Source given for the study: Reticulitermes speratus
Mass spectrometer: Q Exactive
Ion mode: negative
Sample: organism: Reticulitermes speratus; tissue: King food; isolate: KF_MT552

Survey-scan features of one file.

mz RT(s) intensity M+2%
317.9176 156 4.5e4 -
526.8104 156 4.1e4 -
407.8625 156 2.5e4 -
246.8639 156 2.4e4 -
241.8824 158 5.7e4 -
233.9466 158 3.6e4 -
358.8105 158 3.4e4 -
421.8414 158 2.9e4 -
466.8347 158 2.7e4 -
497.7895 158 2.2e4 -
315.8504 158 2.1e4 -
366.8696 158 2.0e4 -
405.8642 158 1.9e4 -
287.9415 158 1.6e4 -
357.8618 158 1.2e4 -
346.8799 160 3.9e4 -
369.8440 160 3.1e4 -
297.9592 160 2.7e4 -
354.8584 160 2.4e4 -
408.8808 160 2.2e4 -
238.9369 160 1.8e4 -
277.9040 160 1.5e4 -
329.2339 160 1.5e4 -
277.1446 160 1.4e4 -
317.8478 160 1.3e4 -
319.9059 162 3.6e4 -
455.8025 162 1.6e4 -
469.8318 165 2.8e4 -
662.1039 165 1.4e4 -
329.8570 165 1.3e4 -
321.8724 167 2.6e4 -
331.0723 167 2.3e4 -
323.9975 167 1.8e4 -
335.0539 167 1.4e4 -
437.2417 169 5.0e4 -
401.4158 169 2.6e4 -
358.9886 169 2.4e4 -
392.8708 169 1.6e4 -
284.0203 169 1.3e4 -
234.9128 169 1.1e4 -
272.9588 171 1.7e4 -
256.8932 171 1.5e4 -
309.1711 173 4.1e4 -
439.8149 173 3.9e4 -
335.9247 173 2.4e4 -
385.8340 173 1.9e4 -
260.9165 173 1.7e4 -
291.9112 173 1.1e4 -
244.9852 175 1.8e4 -
484.7914 175 1.8e4 -
292.9188 175 1.3e4 -
283.9298 175 1.1e4 -
229.9980 175 1.1e4 -
319.8895 177 4.4e4 -
531.3183 177 4.2e4 -
377.8443 177 2.7e4 -
355.0294 177 2.7e4 -
245.9836 177 1.6e4 -
317.8474 177 1.6e4 -
361.0109 177 1.5e4 -
468.8336 177 1.5e4 -
334.8645 177 1.3e4 -
296.9136 177 1.2e4 -
245.1030 177 1.1e4 -
239.1288 177 9.8e3 -
342.8551 180 5.3e4 -
324.8824 180 4.6e4 -
326.9088 180 4.2e4 -
606.0759 180 3.8e4 -
457.7865 180 3.0e4 -
423.8371 180 2.4e4 -
227.1286 180 1.9e4 -
240.9023 180 1.6e4 -
288.9896 180 1.1e4 -
295.9136 180 1.0e4 -
336.8590 182 4.6e4 -
437.8148 182 4.1e4 -
455.7878 182 3.9e4 -
298.9237 182 1.5e4 -
294.9549 182 1.1e4 -
306.9092 184 3.3e4 -
337.8625 184 2.8e4 -
603.3193 184 2.5e4 -
237.9243 184 1.4e4 -
231.0061 186 5.4e4 -
309.9207 186 5.2e4 -
363.9561 188 2.2e4 -
441.8099 188 2.0e4 -
381.8782 188 1.9e4 -
369.1324 188 1.7e4 -
320.9506 188 1.6e4 -
271.1187 188 1.3e4 -
345.8545 188 9.1e3 -
320.8648 190 5.8e4 -
346.8645 190 5.3e4 -
652.7224 190 5.0e4 -
340.8600 190 4.3e4 -
355.8626 190 2.7e4 -
362.9105 190 2.5e4 -
408.8808 190 2.4e4 -
